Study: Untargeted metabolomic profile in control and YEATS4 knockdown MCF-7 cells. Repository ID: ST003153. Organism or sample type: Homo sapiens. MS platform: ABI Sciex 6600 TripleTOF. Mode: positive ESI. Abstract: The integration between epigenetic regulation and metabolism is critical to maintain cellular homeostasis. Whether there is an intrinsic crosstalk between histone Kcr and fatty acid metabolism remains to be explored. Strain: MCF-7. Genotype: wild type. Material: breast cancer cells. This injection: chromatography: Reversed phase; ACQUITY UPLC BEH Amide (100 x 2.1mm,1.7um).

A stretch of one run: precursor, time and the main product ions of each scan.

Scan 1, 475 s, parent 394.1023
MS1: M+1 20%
86.039	41
97.057	352
182.086	999
309.078	68
394.104	68

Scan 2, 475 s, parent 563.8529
97.055	342
100.074	342
129.106	514
136.070	342
159.062	171
171.121	171
173.049	171
182.084	514
184.079	342
226.127	514
233.155	342
243.148	342
296.962	342
453.301	342
465.988	514
543.295	342
555.344	342
563.858	999

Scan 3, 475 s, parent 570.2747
82.064	101
121.163	101
123.160	101
129.106	101
130.043	101
136.044	101
162.088	101
162.982	101
177.037	203
179.036	203
181.988	101
184.081	203
246.153	999
408.222	203
422.090	203
423.101	203
450.242	203
552.173	203

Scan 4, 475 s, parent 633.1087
131.026	200
153.924	400
184.083	999
206.060	400
222.966	200
231.766	200
246.157	200
269.706	200
282.814	400
289.064	200
291.134	200
317.162	200
324.204	200
325.126	400
328.711	200
349.905	200
353.379	200
509.096	400

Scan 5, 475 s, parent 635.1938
184.071	33
278.079	83
296.100	50
362.068	147
377.072	143
431.079	33
449.107	33
488.106	50
489.091	33
506.113	999
560.117	33
573.143	33
578.103	33
617.151	174
618.139	83
633.192	33

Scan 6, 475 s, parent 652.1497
70.065	94
167.877	47
169.187	47
178.034	47
184.077	47
184.881	47
185.055	47
199.879	47
201.839	47
213.128	47
214.153	47
216.142	94
233.017	94
506.126	380
523.095	94
617.179	94
634.126	94
635.174	999

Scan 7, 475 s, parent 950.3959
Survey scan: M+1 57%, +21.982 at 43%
129.840	109
185.074	55
186.090	55
189.211	55
195.994	109
199.097	55
204.234	55
210.137	55
366.077	109
423.191	164
528.225	164
626.279	109
635.429	109
642.163	109
652.141	109
663.448	109
916.384	109
950.409	999

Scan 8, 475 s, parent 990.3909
203.059	112
211.803	112
211.927	112
218.789	112
232.248	112
233.065	112
237.876	112
252.238	112
268.740	224
325.123	999
383.452	224
487.169	893
649.234	559
657.983	224
811.309	224
888.822	224
950.409	224
973.357	224

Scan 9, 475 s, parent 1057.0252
180.986	999
232.960	500
243.295	500
252.098	500
278.081	500
294.844	500
311.742	500
314.358	500
318.142	500
323.827	500
325.121	500
329.305	500
367.147	999
496.444	999
603.520	999
1006.283	999
1054.235	999
1057.039	999

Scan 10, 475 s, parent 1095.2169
175.979	500
183.801	500
191.025	500
196.819	500
218.745	500
275.213	500
280.138	500
280.976	500
366.138	500
456.133	500
522.013	500
552.374	500
556.448	500
950.851	999
966.149	999
1057.025	999
1057.244	999
1057.381	999

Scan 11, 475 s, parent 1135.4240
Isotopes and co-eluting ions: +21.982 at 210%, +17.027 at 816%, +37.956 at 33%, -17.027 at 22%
121.865	291
163.059	291
195.994	291
325.128	728
487.187	999
613.174	291
649.227	437
697.243	291
805.954	291
966.201	291
973.370	291
997.519	291
1044.833	291
1091.743	291
1095.029	291
1095.196	437
1095.326	291
1095.461	291

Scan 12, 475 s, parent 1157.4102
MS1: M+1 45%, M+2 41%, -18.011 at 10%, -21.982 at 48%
87.970	24
184.083	24
210.129	12
219.977	12
221.876	12
237.750	12
266.751	12
285.346	24
334.755	12
340.765	12
365.813	12
489.172	24
815.414	24
1095.461	24
1139.792	24
1144.318	24
1155.279	24
1157.405	999

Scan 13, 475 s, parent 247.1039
56.052	30
84.049	45
106.057	30
112.043	30
119.036	30
136.069	999
148.070	118
149.079	45
174.079	30
176.057	30
187.943	30
202.085	30
218.079	30
230.078	30

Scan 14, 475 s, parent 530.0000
97.028	999
136.064	579
166.139	184
186.083	184
206.062	184
216.999	184
250.107	276
278.945	184
280.913	767
296.969	574
370.068	184
376.931	819
394.950	184
415.954	184
432.055	276
450.028	184
470.746	184
530.007	666

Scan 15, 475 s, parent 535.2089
84.046	64
130.053	246
148.063	616
168.074	64
214.075	106
231.108	85
241.089	85
242.078	64
259.097	166
260.089	106
277.115	999
325.119	85
327.137	85
343.128	210
388.143	106
406.156	710
517.199	85
535.216	355

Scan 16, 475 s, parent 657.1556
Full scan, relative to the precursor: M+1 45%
86.100	138
111.078	138
157.092	69
166.143	69
167.026	69
168.074	69
169.107	138
171.119	69
184.081	138
186.081	138
209.224	138
277.112	275
299.953	138
406.147	138
528.087	275
544.457	138
639.130	206
657.159	999

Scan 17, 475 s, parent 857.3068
70.067	62
129.109	62
169.875	31
174.818	31
175.225	31
178.015	31
181.181	31
184.079	62
192.099	31
200.817	31
204.096	31
295.098	62
769.906	62
791.680	62
821.269	62
839.317	124
848.471	62
857.303	999

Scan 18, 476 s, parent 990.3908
70.065	194
204.090	130
256.988	65
260.068	65
289.112	130
325.126	999
465.195	130
475.212	130
487.192	604
504.209	130
620.442	130
649.250	324
674.117	130
733.892	130
775.590	130
811.323	130
857.299	194
984.823	130

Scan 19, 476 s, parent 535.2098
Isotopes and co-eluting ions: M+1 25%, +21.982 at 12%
84.046	67
130.053	133
144.871	33
146.960	33
147.083	33
148.066	348
162.799	33
168.077	33
214.086	67
242.074	67
259.119	67
260.082	67
277.115	999
343.123	67
406.159	298
445.443	67
472.174	100
517.208	67

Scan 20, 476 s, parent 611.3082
60.046	218
101.072	552
102.059	174
112.040	131
129.069	518
130.053	340
184.081	999
231.048	131
240.110	391
258.123	174
277.124	131
318.137	264
329.153	174
355.085	174
574.569	218
574.825	241
575.054	174
602.583	174

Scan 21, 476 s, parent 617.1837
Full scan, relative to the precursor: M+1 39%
136.065	368
233.046	368
240.105	552
258.121	368
277.119	368
357.093	552
358.087	368
359.093	916
413.096	368
486.131	368
487.126	368
488.138	552
542.144	736
574.825	368
575.067	552
575.324	368
599.165	552
617.180	999

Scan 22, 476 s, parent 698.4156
70.069	39
72.083	77
109.131	39
159.084	39
212.104	39
213.133	39
229.911	39
281.061	39
310.177	116
314.102	39
326.014	39
334.257	39
348.218	39
357.074	39
369.133	77
395.246	39
504.307	656
698.418	999

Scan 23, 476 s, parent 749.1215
179.931	47
184.081	94
197.005	47
204.046	47
204.152	47
240.007	47
259.878	94
276.100	47
278.018	47
283.713	47
310.199	47
321.148	47
355.960	47
400.427	47
400.677	47
504.298	189
651.131	999
698.440	142

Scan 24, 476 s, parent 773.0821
110.113	400
165.117	200
168.981	200
184.070	200
189.094	200
206.054	200
207.172	200
211.807	200
221.088	400
232.844	200
235.854	200
242.271	200
302.167	400
318.180	200
323.037	200
370.030	400
651.156	999
672.374	599

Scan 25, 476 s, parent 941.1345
240.119	250
250.886	250
260.057	250
273.147	250
295.342	250
311.909	250
313.025	250
352.192	250
367.105	250
386.224	250
391.656	250
672.603	500
708.740	500
755.422	500
772.751	500
773.072	750
773.412	999
785.437	500

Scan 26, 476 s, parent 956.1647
184.085	999
189.055	666
226.286	333
227.103	333
245.189	333
256.180	333
257.033	333
269.031	666
288.974	333
294.900	333
297.883	333
463.160	666
507.908	666
708.744	666
896.823	666
941.270	666
941.524	666
941.654	666

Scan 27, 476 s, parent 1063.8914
184.077	286
245.851	143
246.977	143
260.050	143
265.958	143
345.185	286
637.178	286
825.544	286
863.610	286
892.972	286
893.485	286
956.148	286
1049.524	286
1052.208	286
1052.531	286
1057.900	286
1058.211	999
1058.572	430

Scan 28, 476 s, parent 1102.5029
184.077	146
195.075	49
204.080	49
213.094	49
216.250	49
227.860	49
241.772	49
275.008	49
367.189	97
446.152	97
615.603	97
851.855	97
1052.527	97
1058.229	97
1063.750	97
1063.855	97
1064.268	97
1102.512	999

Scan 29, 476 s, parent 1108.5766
138.051	362
179.127	362
184.081	543
366.989	362
372.198	362
404.176	362
418.929	362
577.628	362
613.193	362
666.966	362
832.199	362
861.691	362
876.365	362
919.890	362
1035.675	362
1090.998	543
1102.517	999
1108.568	904

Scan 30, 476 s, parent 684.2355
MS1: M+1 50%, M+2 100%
76.025	999
84.044	999
130.053	999
142.049	250
144.017	500
154.199	250
157.143	250
162.031	999
163.040	250
164.028	250
177.049	250
179.040	500
182.046	250
183.810	250
184.079	250
233.058	500
355.085	500
429.118	749

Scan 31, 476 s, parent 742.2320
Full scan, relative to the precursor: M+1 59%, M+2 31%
192.793	113
199.084	113
212.089	56
220.906	56
223.949	56
227.117	56
231.055	113
271.146	113
355.080	169
466.122	113
484.140	395
538.142	113
595.177	169
613.181	616
620.039	169
652.357	113
724.219	293
742.241	999

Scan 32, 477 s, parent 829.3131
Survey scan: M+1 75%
145.914	250
161.797	250
175.852	250
183.144	250
184.081	250
186.054	250
199.929	250
217.881	250
290.085	250
295.102	749
322.963	250
325.124	500
444.073	500
484.134	500
517.205	749
613.192	500
742.230	999
811.290	500

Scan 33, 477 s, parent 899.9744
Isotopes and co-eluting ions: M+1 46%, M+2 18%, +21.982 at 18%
136.072	500
211.259	250
216.939	250
232.975	250
236.260	250
261.786	250
262.109	250
302.157	250
306.357	250
324.270	250
356.010	500
397.070	500
436.357	500
446.704	500
698.956	500
829.334	999
829.440	500
867.666	500

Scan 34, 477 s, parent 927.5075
72.085	500
184.083	500
366.155	749
434.114	500
517.134	500
626.361	500
709.065	749
709.402	999
755.424	500
755.764	500
756.429	500
756.754	500
785.082	500
785.452	500
785.775	500
804.786	500
899.994	749
927.509	999

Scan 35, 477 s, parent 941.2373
70.003	365
106.131	365
174.064	365
184.083	547
575.299	365
676.022	365
700.398	365
708.728	365
709.398	365
737.738	365
738.074	365
741.001	365
755.421	730
755.768	547
756.085	365
756.421	365
927.389	547
941.234	999

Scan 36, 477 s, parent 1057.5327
184.075	500
216.171	500
252.015	500
285.038	500
299.773	500
345.192	500
349.170	500
365.735	500
384.025	500
394.129	500
492.588	500
583.228	500
675.295	500
892.476	999
892.992	749
1054.022	999
1054.250	999
1054.410	749

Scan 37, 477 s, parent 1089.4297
76.971	400
87.985	400
184.077	599
366.158	599
414.219	400
428.228	400
528.209	999
562.221	599
776.078	400
806.929	400
927.368	400
927.997	400
1038.896	400
1051.564	400
1054.031	400
1054.232	400
1057.561	799
1084.211	799

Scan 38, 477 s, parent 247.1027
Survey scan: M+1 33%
56.051	32
84.044	49
136.065	999
138.056	32
148.068	81
190.072	32
229.093	32
243.751	32
243.944	32
247.102	49

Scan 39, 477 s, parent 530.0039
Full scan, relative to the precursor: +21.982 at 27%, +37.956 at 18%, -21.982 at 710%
70.067	293
78.061	147
97.031	814
108.870	147
119.009	147
136.069	999
200.946	293
206.056	293
216.995	293
250.107	440
278.951	293
280.912	440
296.964	797
324.020	293
330.071	293
376.936	793
394.933	293
450.037	440

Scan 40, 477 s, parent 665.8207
55.045	250
136.070	500
163.079	250
168.878	250
169.099	250
175.841	250
184.051	250
429.063	749
430.062	999
479.581	500
526.096	749
529.997	500
537.175	500
542.114	500
544.092	500
545.972	500
567.961	500
648.250	500

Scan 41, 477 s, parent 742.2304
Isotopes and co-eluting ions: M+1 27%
72.085	102
84.046	102
184.079	102
184.211	51
199.969	102
216.124	51
231.044	51
355.082	204
484.150	204
538.139	204
545.979	102
595.177	102
596.821	102
613.188	929
667.183	153
724.219	204
725.377	102
742.241	999

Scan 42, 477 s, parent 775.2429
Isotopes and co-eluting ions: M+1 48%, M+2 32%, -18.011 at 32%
86.096	666
155.830	666
177.039	666
181.081	333
184.081	666
226.121	333
231.106	333
254.054	333
274.114	666
308.110	666
355.090	666
484.146	999
550.154	666
613.202	666
721.193	666
739.216	999
742.253	999
757.226	999

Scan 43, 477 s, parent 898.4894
167.811	200
185.187	200
203.923	200
231.955	200
240.905	200
252.904	200
266.290	200
268.199	200
271.033	200
276.156	200
306.017	200
363.950	200
375.162	200
452.031	200
458.312	200
484.112	200
775.253	400
898.481	999

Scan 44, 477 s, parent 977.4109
184.079	63
186.079	63
204.090	63
348.091	63
355.156	63
366.155	63
414.193	63
450.198	156
528.213	177
564.520	63
775.088	63
815.338	94
879.166	63
898.481	63
937.711	63
957.555	63
959.434	63
977.418	999

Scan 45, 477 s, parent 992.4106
204.090	106
240.303	106
276.062	53
280.733	53
281.353	53
309.128	53
429.173	106
465.204	211
528.206	211
655.315	106
830.326	159
845.378	106
974.389	159
977.282	106
977.440	159
977.778	106
978.152	106
992.405	999

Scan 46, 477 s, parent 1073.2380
184.079	17
330.076	17
375.391	17
464.134	26
535.115	17
566.237	43
601.158	26
613.192	17
646.205	65
664.184	26
725.066	17
944.190	55
967.596	17
975.143	17
977.036	17
992.445	26
1055.204	34
1073.244	999

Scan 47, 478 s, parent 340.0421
76.043	52
84.046	52
86.099	455
104.112	52
184.971	52
218.922	79
236.943	79
262.954	999
280.969	79
322.032	131
340.044	52

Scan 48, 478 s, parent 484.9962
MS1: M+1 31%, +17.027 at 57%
63.884	250
64.987	250
70.068	250
86.095	500
97.033	999
109.874	250
115.045	500
128.014	250
136.042	250
137.070	250
144.117	250
160.113	250
162.952	250
174.849	250
177.034	250
180.027	250
184.083	750
262.954	500

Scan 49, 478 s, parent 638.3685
129.103	999
147.117	999
155.084	500
169.981	500
184.079	999
195.198	500
200.138	500
201.096	500
218.166	999
284.139	999
355.181	999
398.211	999
408.214	999
427.211	999
527.954	999
629.347	999
635.348	999
636.369	999

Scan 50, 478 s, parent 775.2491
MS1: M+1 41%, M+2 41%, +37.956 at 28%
231.042	60
262.786	60
267.902	60
274.107	60
288.004	60
295.112	60
297.173	60
421.101	121
428.039	121
484.131	181
550.151	121
613.164	121
637.823	181
638.341	999
638.849	181
677.049	121
757.214	301
775.253	390

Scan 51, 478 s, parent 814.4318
184.074	749
200.106	250
217.096	250
218.795	250
241.748	250
242.113	250
281.240	250
289.990	250
299.150	250
311.242	250
313.208	250
345.827	250
402.448	500
463.523	500
775.061	500
775.265	500
796.230	500
814.436	999

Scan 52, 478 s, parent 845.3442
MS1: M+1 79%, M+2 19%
180.093	999
814.793	34

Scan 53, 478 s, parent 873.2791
180.093	109
184.079	65
187.073	22
213.093	22
448.283	44
541.280	44
651.195	44
655.020	44
669.185	65
723.210	44
732.217	44
744.230	87
798.242	128
839.993	44
845.309	65
845.439	44
855.238	65
873.276	999

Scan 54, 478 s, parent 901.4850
203.103	132
221.115	132
240.175	132
268.920	132
286.273	132
293.687	132
295.844	132
324.351	132
326.133	132
327.935	132
340.112	132
415.834	132
420.830	132
744.226	396
798.250	264
844.443	264
873.280	999
873.538	528

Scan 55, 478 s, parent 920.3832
58.938	130
173.060	65
177.170	65
178.060	65
204.098	65
204.227	65
220.879	65
334.696	65
366.155	130
393.173	130
528.219	195
588.078	130
676.026	130
758.336	260
785.440	130
850.620	130
901.471	260
920.380	999

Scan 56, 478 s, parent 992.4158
43.053	666
184.081	333
212.030	333
214.065	333
217.956	333
285.769	333
331.290	333
402.363	333
416.665	333
420.175	333
429.182	666
465.201	666
508.019	666
528.206	666
830.331	999
920.397	999
921.442	666
974.393	666

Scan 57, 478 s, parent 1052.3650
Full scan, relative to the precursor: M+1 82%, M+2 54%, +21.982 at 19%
151.065	49
153.824	49
174.907	49
180.095	999
184.079	98
187.938	49
204.098	49
214.106	49
217.967	49
256.056	49
271.058	49
295.917	49
313.888	49
643.112	98
873.272	437
923.298	98
992.396	245
1052.380	851

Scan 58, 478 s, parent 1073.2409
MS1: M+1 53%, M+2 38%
49.964	23
163.149	23
180.093	68
184.081	23
204.096	23
239.894	23
262.119	23
419.122	46
464.143	46
566.221	91
646.173	91
664.188	46
873.284	46
944.160	68
1052.367	68
1052.531	46
1055.236	46
1073.231	999

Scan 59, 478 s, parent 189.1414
40.995	58
42.938	50
50.001	58
57.049	116
67.056	116
70.067	999
72.082	58
74.070	116
84.082	290
85.034	58
88.078	58
98.064	58
106.904	116
110.072	58
116.080	58
130.088	58
144.115	58
189.142	58

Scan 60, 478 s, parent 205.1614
41.033	75
43.020	75
55.056	224
55.908	75
56.050	224
59.968	75
60.083	635
70.071	149
71.051	644
72.047	149
82.071	149
83.050	999
84.084	701
100.081	452
110.063	373
128.073	655
130.128	298
143.167	149

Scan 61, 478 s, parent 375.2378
58.067	77
60.082	38
82.069	38
84.084	38
100.078	480
110.064	38
117.104	406
127.094	77
129.103	38
152.076	57
169.107	336
183.119	57
187.110	57
228.176	175
246.195	145
257.121	38
316.160	77
375.236	999

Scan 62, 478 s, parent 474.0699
58.068	171
100.078	341
110.061	171
117.112	171
121.877	171
142.957	171
169.107	341
169.959	171
174.138	171
182.079	999
184.083	171
185.026	171
192.105	171
194.981	171
197.983	171
375.241	853
376.099	512
394.110	512

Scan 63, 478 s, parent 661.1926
70.067	323
74.064	323
86.100	323
102.056	323
120.086	999
204.108	323
227.113	323
276.149	323
277.142	323
356.166	484
375.222	323
449.203	484
459.752	323
499.772	323
508.275	807
508.764	645
514.948	484
548.287	484

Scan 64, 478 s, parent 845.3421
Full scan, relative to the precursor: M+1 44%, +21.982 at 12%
180.095	999
508.279	30

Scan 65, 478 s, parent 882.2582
166.888	141
180.093	422
184.085	282
204.090	141
212.776	141
225.281	141
227.109	141
256.781	141
484.137	282
550.148	282
555.961	282
613.185	282
737.234	422
738.212	282
755.212	999
838.299	282
845.227	282
845.480	282

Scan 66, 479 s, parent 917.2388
166.202	132
184.075	264
203.220	132
216.260	132
240.899	132
254.881	132
295.252	132
321.311	132
414.791	132
422.209	132
611.168	264
726.180	396
777.893	264
855.221	999
882.036	264
882.345	396
899.219	396
917.240	657

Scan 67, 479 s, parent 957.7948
46.005	999
129.901	999
157.098	500
158.077	500
161.131	500
184.089	999
286.142	999
329.160	999
335.287	999
591.272	999
845.407	999
846.379	999
882.178	999
913.409	999
914.403	999
915.462	999
917.274	999
917.730	999

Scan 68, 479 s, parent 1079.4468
181.037	115
183.929	115
209.055	115
259.124	115
276.198	115
296.137	115
334.899	115
364.082	115
383.296	115
417.966	115
438.382	115
443.256	115
472.122	115
528.216	230
957.942	230
993.969	230
1043.196	230
1079.437	999

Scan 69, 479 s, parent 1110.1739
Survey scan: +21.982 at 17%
169.055	13
210.896	13
398.864	13
492.991	13
613.182	19
638.348	6
644.467	6
644.634	6
718.614	13
763.457	13
882.541	13
1072.780	13
1079.446	19
1104.617	13
1106.636	19
1107.052	13
1107.754	13
1110.187	999

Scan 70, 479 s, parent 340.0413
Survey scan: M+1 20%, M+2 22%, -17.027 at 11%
71.081	94
78.021	31
84.051	31
86.102	499
103.053	31
104.111	62
108.001	31
113.114	31
118.088	62
127.034	31
131.050	94
183.160	62
218.931	94
236.941	223
262.957	999
280.970	156
322.025	245
340.040	94

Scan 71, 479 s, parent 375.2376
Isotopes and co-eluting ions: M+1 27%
58.066	54
60.084	80
84.082	58
100.078	621
117.108	260
127.091	98
129.101	29
152.080	20
169.105	266
187.116	66
228.180	218
246.196	84
316.161	45
375.242	999

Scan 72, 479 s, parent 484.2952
58.066	21
100.081	121
103.097	43
117.106	107
130.055	43
152.074	43
169.107	64
179.058	43
211.033	43
228.182	43
231.055	64
246.187	43
316.166	43
351.259	86
355.083	107
375.239	508
409.107	43
484.302	999

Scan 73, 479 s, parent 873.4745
70.067	500
126.049	250
184.081	500
201.916	250
204.096	250
206.055	250
258.710	250
292.081	250
323.030	250
351.246	250
358.172	250
484.296	999
541.298	500
726.189	500
744.228	500
765.417	500
855.231	500
871.119	500

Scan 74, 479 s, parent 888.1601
129.101	55
308.104	399
420.139	55
523.293	55
550.152	55
583.093	82
632.147	82
674.358	55
697.183	55
698.594	55
703.539	55
712.127	999
759.228	55
761.200	55
873.469	280
873.809	109
874.142	82
888.159	219
